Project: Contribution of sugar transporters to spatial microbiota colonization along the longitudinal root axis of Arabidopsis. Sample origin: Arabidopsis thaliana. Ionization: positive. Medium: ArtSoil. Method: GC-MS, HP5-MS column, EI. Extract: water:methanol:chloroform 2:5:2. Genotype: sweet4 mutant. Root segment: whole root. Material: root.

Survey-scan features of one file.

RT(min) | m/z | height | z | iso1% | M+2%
5.11 | 163.0 | 3.6e4 | 1 | 16 | 13
5.13 | 176.1 | 1.8e5 | 1 | 17 | 10
5.13 | 146.1 | 1.1e5 | - | - | -
5.13 | 86.0 | 2.5e4 | - | - | -
5.13 | 191.1 | 2.1e4 | - | - | -
5.14 | 171.1 | 6.1e5 | 1 | 18 | 8
5.14 | 186.1 | 4.2e4 | 1 | 20 | 8
5.14 | 155.0 | 1.9e4 | - | - | -
5.15 | 66.1 | 3.4e4 | - | - | -
5.15 | 151.0 | 2.6e5 | 1 | 14 | 8
5.15 | 258.0 | 6.1e4 | 1 | 20 | 8
5.15 | 204.1 | 5.7e4 | 1 | 19 | 10
5.15 | 131.0 | 5.0e4 | - | - | -
5.15 | 110.0 | 4.7e4 | - | - | -
5.15 | 192.0 | 1.9e4 | 1 | 23 | 11
5.26 | 117.0 | 2.0e4 | - | - | -
5.34 | 184.0 | 4.3e5 | 1 | 11 | 4
5.34 | 134.0 | 3.3e5 | 1 | 10 | 4
5.34 | 77.0 | 3.3e5 | - | - | -
5.34 | 214.0 | 2.2e5 | 1 | 12 | 4
5.34 | 229.1 | 8.7e4 | 1 | 13 | 5
5.34 | 103.0 | 6.9e4 | - | - | -
5.34 | 143.0 | 5.5e4 | 1 | 11 | 4
5.34 | 140.0 | 4.0e4 | 1 | 7 | -
5.34 | 120.0 | 2.8e4 | 1 | 13 | 6
5.34 | 118.0 | 1.9e4 | - | - | -
5.36 | 73.1 | 3.7e5 | 1 | 10 | 20
5.36 | 108.0 | 4.2e4 | 1 | 10 | -
5.36 | 199.0 | 3.2e4 | - | - | -
5.36 | 88.1 | 2.7e4 | - | - | -
5.37 | 200.1 | 3.2e5 | 1 | 12 | 4
5.37 | 89.0 | 4.0e4 | - | - | -
5.37 | 80.0 | 2.5e4 | - | - | -
5.38 | 147.1 | 3.7e5 | 1 | 17 | 8
5.38 | 191.1 | 5.3e4 | 1 | 19 | 11
5.38 | 103.0 | 3.6e4 | - | - | -
5.38 | 66.0 | 2.3e4 | - | - | -
5.40 | 281.0 | 9.8e4 | 1 | 27 | 17
5.40 | 221.1 | 1.0e5 | 1 | 24 | 13
5.40 | 263.1 | 2.7e4 | 1 | 28 | -
5.50 | 71.1 | 2.6e4 | - | - | -
5.50 | 85.1 | 2.1e4 | - | - | -
5.58 | 113.1 | 3.7e4 | 1 | 13 | 7
5.63 | 281.0 | 2.9e4 | 1 | 32 | 17
5.75 | 71.1 | 3.1e4 | - | - | -
5.80 | 102.1 | 1.8e4 | - | - | -
5.87 | 131.1 | 5.7e4 | 1 | 14 | -
5.94 | 152.0 | 2.3e5 | 1 | 13 | 4
5.94 | 166.1 | 3.3e4 | - | - | -
5.94 | 167.1 | 2.8e4 | 1 | 17 | 5
5.96 | 207.0 | 2.0e5 | 1 | 21 | 12
5.96 | 295.1 | 6.1e4 | 1 | 30 | 20
6.13 | 71.1 | 4.6e4 | - | - | -
6.13 | 85.1 | 3.5e4 | - | - | -
6.16 | 207.0 | 2.9e5 | 1 | 22 | 13
6.16 | 295.1 | 8.3e4 | 1 | 33 | 18
6.18 | 199.0 | 6.2e4 | 1 | 14 | 5
6.18 | 110.0 | 2.0e4 | - | - | -
6.22 | 117.1 | 1.5e5 | 1 | 13 | 6
6.22 | 191.1 | 4.4e4 | 1 | 23 | 9
6.22 | 148.1 | 4.3e4 | - | - | -
6.22 | 190.1 | 4.1e4 | - | - | -
6.22 | 149.0 | 2.3e4 | 1 | 12 | 6
6.22 | 66.0 | 1.9e4 | - | - | -
6.32 | 173.1 | 2.6e4 | 1 | 15 | 6
6.62 | 201.1 | 5.1e4 | 1 | 16 | 5
6.62 | 83.1 | 1.8e4 | - | - | -
6.63 | 71.1 | 2.7e4 | - | - | -
6.65 | 105.0 | 2.3e4 | 1 | 14 | -
6.68 | 187.1 | 4.1e4 | 1 | 19 | 6
6.68 | 103.1 | 3.1e4 | 1 | 12 | -
6.69 | 116.1 | 1.7e5 | 1 | 12 | 5
6.87 | 102.1 | 4.1e4 | - | - | -
6.88 | 83.1 | 3.4e4 | 1 | 11 | -
6.88 | 169.1 | 4.2e4 | 1 | 11 | -
6.88 | 154.1 | 3.8e4 | - | - | -
6.88 | 97.1 | 3.4e4 | 1 | 12 | 7
6.88 | 87.1 | 1.9e4 | - | - | -
6.92 | 281.0 | 4.1e4 | 1 | 27 | 20
6.95 | 169.1 | 3.8e4 | 1 | 12 | -
6.95 | 154.1 | 3.8e4 | 1 | 11 | -
6.95 | 83.1 | 3.5e4 | - | - | -
6.95 | 97.1 | 3.3e4 | 1 | 14 | -
6.99 | 84.1 | 7.3e4 | 1 | 10 | -
7.00 | 265.1 | 5.8e4 | 1 | 17 | 6
7.00 | 226.1 | 3.9e4 | 1 | 15 | 5
7.00 | 183.1 | 3.6e4 | - | - | -
7.00 | 142.1 | 2.1e4 | - | - | -
7.00 | 211.1 | 2.0e4 | - | - | -
7.08 | 152.0 | 7.2e4 | 1 | 14 | 4
7.08 | 167.1 | 2.6e4 | 1 | 13 | 5
7.13 | 147.1 | 2.2e6 | 1 | 17 | 8
7.13 | 73.1 | 1.2e6 | 1 | 10 | 10
7.13 | 133.0 | 7.2e5 | 1 | 17 | 8
7.13 | 220.1 | 5.5e5 | 1 | 18 | 9
7.13 | 235.1 | 5.3e5 | 1 | 20 | 9
7.13 | 146.1 | 3.0e5 | - | - | -
7.13 | 160.0 | 1.8e5 | 1 | 15 | 26
7.13 | 86.0 | 1.7e5 | 1 | 13 | 16
7.13 | 72.1 | 1.4e5 | - | - | -
7.13 | 100.0 | 1.4e5 | 1 | 12 | 21
7.13 | 131.0 | 1.3e5 | - | - | -
7.13 | 89.0 | 1.2e5 | 1 | 10 | 6
7.13 | 103.0 | 1.0e5 | 1 | 13 | 15
7.13 | 205.1 | 9.4e4 | 1 | 19 | 11
7.13 | 190.0 | 8.8e4 | 1 | 19 | 9
7.13 | 174.0 | 6.0e4 | - | - | -
7.13 | 117.0 | 4.8e4 | - | - | -
7.13 | 132.1 | 4.6e4 | - | - | -
7.13 | 119.0 | 4.1e4 | 1 | 15 | 8
7.13 | 163.0 | 3.9e4 | - | - | -
7.13 | 70.0 | 3.1e4 | - | - | -
7.13 | 115.0 | 2.2e4 | - | - | -
7.13 | 66.0 | 2.1e4 | - | - | -
7.15 | 355.1 | 4.9e4 | 1 | 33 | 23
7.15 | 267.0 | 3.8e4 | 1 | 26 | 17
7.16 | 155.0 | 6.9e4 | 1 | 14 | 8
7.21 | 71.1 | 2.3e4 | - | - | -
7.47 | 180.1 | 7.8e4 | 1 | 14 | 5
7.47 | 165.0 | 2.4e4 | 1 | 16 | 7
7.52 | 281.0 | 1.3e5 | 1 | 28 | 18
7.52 | 369.1 | 4.8e4 | 1 | 40 | 24
7.56 | 241.0 | 1.2e5 | 1 | 16 | 9
7.56 | 163.0 | 1.9e4 | 1 | 17 | 17
7.68 | 132.1 | 4.4e5 | 1 | 12 | -
7.68 | 73.1 | 2.7e5 | 1 | 10 | -
7.68 | 89.0 | 5.4e4 | 1 | 12 | 7
7.69 | 211.0 | 2.8e4 | 1 | 16 | 9
7.73 | 71.1 | 1.2e5 | - | - | -
7.73 | 85.1 | 7.7e4 | 1 | 7 | -
7.73 | 127.0 | 2.7e4 | 1 | 12 | -
7.73 | 70.1 | 2.7e4 | - | - | -
7.73 | 99.1 | 2.0e4 | - | - | -
7.73 | 170.2 | 1.9e4 | 1 | 18 | -
7.73 | 84.1 | 1.8e4 | - | - | -
7.74 | 126.0 | 2.2e4 | - | - | -
7.93 | 228.1 | 2.2e5 | 1 | 13 | 5
7.93 | 73.1 | 1.7e5 | 1 | 10 | -
7.93 | 184.0 | 1.1e5 | 1 | 12 | 4
7.93 | 134.0 | 7.7e4 | 1 | 12 | 21
7.93 | 110.0 | 6.1e4 | 1 | 5 | -
7.96 | 281.0 | 3.0e4 | 1 | 30 | 20
7.99 | 144.1 | 1.0e5 | 1 | 15 | 7
7.99 | 218.1 | 2.2e4 | 1 | 26 | 10
8.16 | 281.0 | 8.6e4 | 1 | 28 | 20
8.16 | 369.1 | 2.9e4 | 1 | 36 | 23
8.17 | 147.1 | 2.3e5 | 1 | 17 | 8
8.18 | 189.1 | 9.0e4 | 1 | 18 | 11
8.18 | 171.1 | 8.3e4 | 1 | 17 | 16
8.18 | 99.0 | 1.9e4 | - | - | -
8.28 | 73.1 | 1.0e5 | 1 | 10 | -
8.28 | 117.1 | 5.1e4 | 1 | 15 | 12
8.28 | 180.1 | 3.2e4 | 1 | 16 | 6
8.28 | 116.1 | 2.4e4 | - | - | -
8.28 | 131.1 | 6.0e4 | 1 | 14 | 13
8.32 | 179.0 | 5.1e4 | 1 | 19 | -
8.32 | 105.0 | 2.7e4 | - | - | -
8.32 | 135.0 | 2.6e4 | 1 | 18 | 7
8.42 | 175.1 | 4.5e5 | 1 | 14 | 1
8.42 | 190.2 | 8.0e4 | 1 | 17 | 2
8.42 | 91.0 | 2.0e4 | 1 | 10 | 9
8.45 | 132.1 | 3.1e4 | - | - | -
8.45 | 116.0 | 3.0e4 | - | - | -
8.45 | 71.1 | 1.9e4 | - | - | -
8.46 | 85.1 | 2.5e4 | 1 | 14 | -
8.46 | 201.1 | 3.2e4 | 1 | 17 | 5
8.46 | 117.0 | 2.0e4 | - | - | -
8.50 | 131.0 | 2.6e4 | - | - | -
8.52 | 84.1 | 3.7e4 | - | - | -
8.57 | 100.1 | 3.2e4 | 1 | 15 | 9
8.57 | 174.1 | 3.0e5 | 1 | 19 | 8
8.57 | 73.1 | 7.7e4 | 1 | 10 | -
8.57 | 86.0 | 2.6e4 | - | - | -
8.62 | 158.1 | 2.1e4 | 1 | 16 | 5
8.64 | 71.1 | 4.3e4 | - | - | -
8.64 | 85.1 | 3.4e4 | - | - | -
8.65 | 218.1 | 3.9e4 | 1 | 24 | 10
8.66 | 205.1 | 1.9e5 | 1 | 23 | -
8.66 | 117.0 | 8.0e4 | 1 | 15 | -
8.66 | 103.0 | 6.5e4 | - | - | -
8.66 | 299.1 | 8.4e6 | - | - | -
8.66 | 300.1 | 3.2e6 | - | - | -
8.66 | 301.1 | 1.8e6 | 1 | 18 | 5
8.66 | 73.1 | 1.5e6 | 1 | 9 | 7
8.66 | 283.0 | 7.2e5 | 1 | 24 | 16
8.66 | 207.0 | 5.9e5 | 1 | 21 | 17
8.66 | 147.1 | 4.6e5 | 1 | 16 | 10
8.66 | 133.0 | 4.4e5 | 1 | 17 | -
8.66 | 193.0 | 4.1e5 | 1 | 19 | 21
8.66 | 191.0 | 3.4e5 | 1 | 21 | -
8.66 | 211.0 | 2.9e5 | 1 | 15 | 9
8.66 | 135.0 | 1.5e5 | 1 | 12 | 30
8.66 | 131.0 | 1.2e5 | - | - | -
8.66 | 189.0 | 9.9e4 | 1 | 23 | -
8.66 | 227.0 | 9.2e4 | 1 | 16 | 7
8.66 | 269.0 | 9.0e4 | 1 | 24 | 13
8.66 | 151.0 | 8.7e4 | 1 | 11 | 13
8.66 | 221.1 | 7.8e4 | 1 | 24 | 21
8.66 | 115.0 | 6.0e4 | - | - | -
8.66 | 119.0 | 6.0e4 | - | - | -
8.66 | 181.0 | 5.7e4 | 1 | 13 | 23
8.66 | 177.0 | 4.8e4 | - | - | -
8.66 | 179.0 | 4.6e4 | - | - | -
8.66 | 165.0 | 4.1e4 | 1 | 18 | -
8.66 | 121.0 | 4.0e4 | 1 | 12 | -
8.66 | 267.0 | 3.6e4 | 1 | 28 | -
8.66 | 255.0 | 3.0e4 | 1 | 22 | 13
8.66 | 105.0 | 3.0e4 | - | - | -
8.66 | 132.0 | 2.4e4 | - | - | -
8.66 | 163.0 | 2.3e4 | 1 | 20 | -
8.66 | 167.0 | 2.0e4 | 1 | 14 | 14
8.66 | 314.1 | 2.4e6 | 1 | 26 | 14
8.66 | 225.0 | 2.7e5 | 1 | 18 | -
8.66 | 253.0 | 4.0e4 | 1 | 22 | -
8.73 | 131.0 | 2.1e4 | - | - | -
8.74 | 173.0 | 2.5e4 | 1 | 15 | -
8.83 | 180.0 | 1.9e4 | 1 | 19 | 6
8.87 | 158.1 | 2.0e4 | 1 | 16 | 4
9.02 | 174.1 | 9.5e4 | 1 | 20 | 8
9.03 | 248.1 | 2.1e4 | 1 | 30 | 13
9.04 | 147.1 | 3.2e5 | 1 | 16 | 9
9.04 | 73.1 | 8.4e4 | 1 | 10 | -
9.04 | 247.1 | 4.3e4 | - | - | -
9.10 | 341.0 | 8.0e4 | 1 | 34 | 24
9.10 | 429.1 | 4.2e4 | 1 | 45 | 30
9.14 | 71.1 | 1.9e4 | - | - | -
9.33 | 184.0 | 2.7e4 | 1 | 11 | 8
9.38 | 245.0 | 3.1e4 | 1 | 20 | 12
9.51 | 117.0 | 2.9e4 | 1 | 12 | 8
9.51 | 73.1 | 5.5e4 | - | - | -
9.51 | 215.1 | 4.3e4 | 1 | 18 | -
9.52 | 145.1 | 3.9e5 | 1 | 9 | -
9.52 | 115.1 | 3.8e5 | 1 | 9 | -
9.52 | 97.1 | 3.5e5 | 1 | 9 | 4
9.52 | 127.1 | 2.1e5 | - | - | -
9.52 | 129.1 | 1.5e5 | 1 | 13 | 17
9.52 | 69.1 | 1.1e5 | - | - | -
9.52 | 111.1 | 8.1e4 | 1 | 11 | 29
9.52 | 128.1 | 7.5e4 | - | - | -
9.52 | 109.1 | 7.1e4 | - | - | -
9.52 | 72.1 | 4.8e4 | - | - | -
9.52 | 71.1 | 4.5e4 | - | - | -
9.52 | 83.1 | 3.5e4 | - | - | -
9.52 | 87.1 | 2.9e4 | 1 | 11 | 20
9.52 | 201.2 | 2.5e4 | 1 | 14 | 3
9.52 | 85.1 | 2.4e4 | - | - | -
9.52 | 114.1 | 2.3e4 | - | - | -
9.52 | 84.1 | 2.2e4 | - | - | -
9.60 | 204.1 | 8.1e5 | 1 | 20 | 9
9.60 | 73.1 | 2.7e5 | 1 | 9 | -
9.60 | 147.1 | 1.8e5 | 1 | 17 | 12
9.60 | 100.1 | 9.0e4 | - | - | -
9.60 | 116.0 | 2.9e4 | - | - | -
9.60 | 133.0 | 2.8e4 | - | - | -
9.60 | 216.1 | 2.6e4 | - | - | -
9.60 | 117.0 | 2.0e4 | - | - | -
9.61 | 218.1 | 4.9e5 | 1 | 20 | 9
9.61 | 188.1 | 7.9e4 | - | - | -
9.61 | 278.1 | 5.7e4 | 1 | 26 | 15
9.61 | 306.1 | 3.7e4 | 1 | 31 | 13
9.61 | 189.1 | 3.0e4 | - | - | -
9.65 | 156.1 | 4.1e4 | 1 | 15 | 5
9.82 | 117.0 | 1.8e4 | 1 | 14 | 8
9.83 | 201.2 | 2.5e4 | 1 | 21 | -
9.90 | 218.1 | 1.7e5 | - | - | -
9.90 | 219.1 | 1.6e5 | 1 | 25 | 11
9.90 | 73.1 | 1.4e5 | 1 | 10 | -
9.90 | 117.1 | 8.5e4 | 1 | 14 | 6
9.90 | 291.1 | 6.8e4 | - | - | -
9.90 | 292.1 | 4.2e4 | - | - | -
9.90 | 101.1 | 4.0e4 | - | - | -
9.90 | 100.1 | 2.1e4 | - | - | -
9.90 | 129.0 | 1.9e4 | - | - | -
9.90 | 128.1 | 2.4e4 | - | - | -
9.91 | 71.1 | 9.3e4 | 1 | 11 | -
9.91 | 85.1 | 7.1e4 | 1 | 11 | 8
9.91 | 99.1 | 2.1e4 | - | - | -
9.99 | 221.1 | 3.8e4 | 1 | 24 | 14
10.04 | 201.1 | 3.0e4 | 1 | 18 | 6
10.22 | 73.1 | 4.4e4 | 1 | 12 | -
10.22 | 160.1 | 3.7e4 | 1 | 13 | 6
10.39 | 218.1 | 2.9e4 | 1 | 20 | 12
10.46 | 243.1 | 2.0e4 | 1 | 20 | 8
10.64 | 350.1 | 2.0e4 | 1 | 34 | 20
10.78 | 155.1 | 2.8e4 | 1 | 16 | 6
10.89 | 281.0 | 3.7e4 | 1 | 30 | 20
10.93 | 147.1 | 5.6e5 | 1 | 16 | 10
10.93 | 73.1 | 4.8e5 | 1 | 9 | 13
10.93 | 233.1 | 2.6e5 | 1 | 20 | 9
10.93 | 245.1 | 1.4e5 | 1 | 21 | 11
10.93 | 189.1 | 1.0e5 | - | - | -
10.93 | 190.1 | 8.9e4 | - | - | -
10.93 | 133.0 | 7.2e4 | - | - | -
10.93 | 191.1 | 6.8e4 | 1 | 24 | 9
10.93 | 175.0 | 5.7e4 | 1 | 18 | 19
10.93 | 335.1 | 5.6e4 | 1 | 30 | 16
10.93 | 307.1 | 4.6e4 | 1 | 30 | 15
10.93 | 101.0 | 4.3e4 | 1 | 13 | 16
10.93 | 265.1 | 4.1e4 | 1 | 25 | 13
10.93 | 217.1 | 3.7e4 | 1 | 21 | 14
10.93 | 117.0 | 3.3e4 | 1 | 14 | 16
10.93 | 263.1 | 3.2e4 | 1 | 25 | -
10.93 | 171.0 | 2.9e4 | 1 | 15 | 19
10.93 | 131.0 | 2.9e4 | 1 | 17 | -
10.93 | 221.1 | 1.8e4 | 1 | 25 | 16
10.93 | 143.0 | 1.8e4 | 1 | 15 | 20
10.93 | 306.1 | 2.4e4 | - | - | -
10.93 | 319.1 | 1.9e4 | 1 | 28 | 16
11.02 | 174.1 | 2.0e4 | - | - | -
11.03 | 73.1 | 5.5e4 | 1 | 10 | -
11.03 | 117.1 | 3.4e4 | 1 | 15 | 8
11.03 | 116.1 | 2.1e4 | - | - | -
11.11 | 97.1 | 7.5e4 | 1 | 9 | 7
11.11 | 215.1 | 4.7e4 | - | - | -
11.11 | 69.1 | 3.5e4 | - | - | -
11.11 | 117.0 | 3.3e4 | 1 | 12 | 9
11.11 | 159.1 | 1.5e5 | 1 | 17 | 5
11.11 | 73.1 | 9.4e4 | 1 | 11 | -
11.11 | 83.1 | 8.4e4 | 1 | 8 | -
11.11 | 155.1 | 8.3e4 | 1 | 13 | 5
11.11 | 216.1 | 6.0e4 | 1 | 24 | 6
11.11 | 75.0 | 5.8e4 | 1 | 9 | -
11.11 | 245.2 | 4.9e4 | 1 | 25 | 7
11.11 | 143.0 | 4.6e4 | 1 | 16 | 27
11.11 | 139.1 | 3.0e4 | 1 | 14 | 28
11.11 | 213.1 | 2.2e4 | - | - | -
11.11 | 231.1 | 2.1e4 | 1 | 22 | 7
11.11 | 125.1 | 2.1e4 | - | - | -
11.11 | 111.1 | 2.0e4 | 1 | 15 | -
11.15 | 174.1 | 1.9e4 | 1 | 17 | 8
11.23 | 217.1 | 2.7e4 | - | - | -
11.25 | 232.1 | 4.2e5 | 1 | 21 | 9
11.25 | 218.1 | 7.9e4 | 1 | 20 | 9
11.25 | 100.1 | 5.9e4 | 1 | 13 | 6
11.25 | 188.1 | 3.2e4 | - | - | -
11.25 | 202.1 | 3.2e4 | 1 | 22 | 25
11.25 | 73.1 | 2.2e5 | 1 | 10 | -
11.26 | 148.1 | 2.8e4 | - | - | -
11.27 | 156.1 | 7.8e5 | 1 | 14 | 5
11.27 | 258.1 | 9.0e4 | 1 | 21 | 10
11.27 | 230.1 | 6.7e4 | 1 | 21 | -
11.28 | 84.0 | 4.7e4 | 1 | 10 | -
11.33 | 73.1 | 9.5e4 | 1 | 10 | -
11.33 | 86.0 | 2.5e4 | - | - | -
11.33 | 246.1 | 2.0e4 | - | - | -
11.33 | 174.1 | 4.0e5 | 1 | 18 | 8
11.33 | 304.2 | 1.3e5 | 1 | 31 | 15
11.33 | 216.1 | 2.1e4 | - | - | -
11.39 | 173.1 | 6.1e4 | 1 | 18 | 7
11.39 | 73.1 | 6.1e4 | 1 | 12 | -
11.39 | 155.1 | 4.7e4 | - | - | -
11.39 | 97.1 | 4.3e4 | 1 | 9 | 20
11.39 | 117.0 | 2.8e4 | 1 | 12 | 9
11.39 | 229.1 | 2.3e4 | 1 | 22 | -
11.39 | 159.1 | 2.0e4 | 1 | 16 | 7
11.39 | 231.1 | 1.9e4 | 1 | 21 | 7
11.39 | 245.1 | 1.9e4 | 1 | 23 | 7
11.40 | 314.1 | 2.6e4 | 1 | 27 | 14
11.46 | 263.2 | 2.1e5 | 1 | 23 | 7
11.46 | 278.2 | 3.4e4 | 1 | 26 | 7
11.51 | 239.0 | 2.9e4 | 1 | 22 | 11
11.62 | 221.1 | 2.2e4 | 1 | 24 | 14
11.69 | 217.1 | 3.7e4 | 1 | 25 | 10
11.79 | 383.2 | 2.6e4 | 1 | 26 | 11
11.79 | 363.1 | 2.2e4 | 1 | 22 | 7
11.80 | 148.1 | 2.3e5 | 1 | 15 | 1
11.81 | 174.1 | 1.1e5 | 1 | 14 | 5
11.81 | 133.1 | 2.0e4 | - | - | -
11.94 | 306.1 | 1.9e4 | 1 | 28 | 14
12.04 | 342.2 | 6.9e4 | 1 | 31 | 15
12.04 | 239.0 | 4.9e4 | 1 | 21 | 11
12.18 | 246.1 | 4.6e5 | 1 | 22 | 9
12.18 | 73.1 | 1.3e5 | 1 | 11 | -
12.18 | 128.1 | 8.5e4 | - | - | -
12.18 | 156.1 | 6.6e4 | 1 | 18 | 16
12.18 | 230.1 | 4.5e4 | 1 | 25 | 14
12.18 | 348.2 | 3.5e4 | 1 | 32 | 17
12.18 | 84.0 | 2.6e4 | - | - | -
12.18 | 129.1 | 2.3e4 | - | - | -
12.18 | 218.1 | 2.1e4 | - | - | -
12.28 | 96.1 | 2.6e4 | - | - | -
12.28 | 61.0 | 1.8e4 | - | - | -
12.35 | 174.1 | 2.2e4 | 1 | 21 | 9
12.50 | 355.1 | 2.2e4 | 1 | 33 | 23
12.67 | 73.1 | 1.0e5 | - | - | -
12.67 | 116.1 | 7.1e4 | - | - | -
12.67 | 231.1 | 7.0e4 | 1 | 25 | 11
12.67 | 132.1 | 4.0e4 | - | - | -
12.67 | 141.1 | 3.5e4 | 1 | 19 | 13
12.67 | 188.1 | 3.5e4 | - | - | -
12.67 | 131.0 | 1.8e4 | - | - | -
12.67 | 218.1 | 1.8e4 | 1 | 27 | 12
12.67 | 117.1 | 2.1e4 | - | - | -
12.82 | 217.1 | 1.8e4 | 1 | 22 | 11
12.82 | 103.1 | 1.9e4 | 1 | 13 | -
12.86 | 173.1 | 5.1e4 | 1 | 15 | 7
12.86 | 156.1 | 3.5e4 | - | - | -
12.86 | 155.1 | 2.9e4 | - | - | -
12.90 | 268.1 | 3.1e4 | 1 | 23 | 12
12.91 | 292.2 | 2.0e4 | 1 | 26 | 7
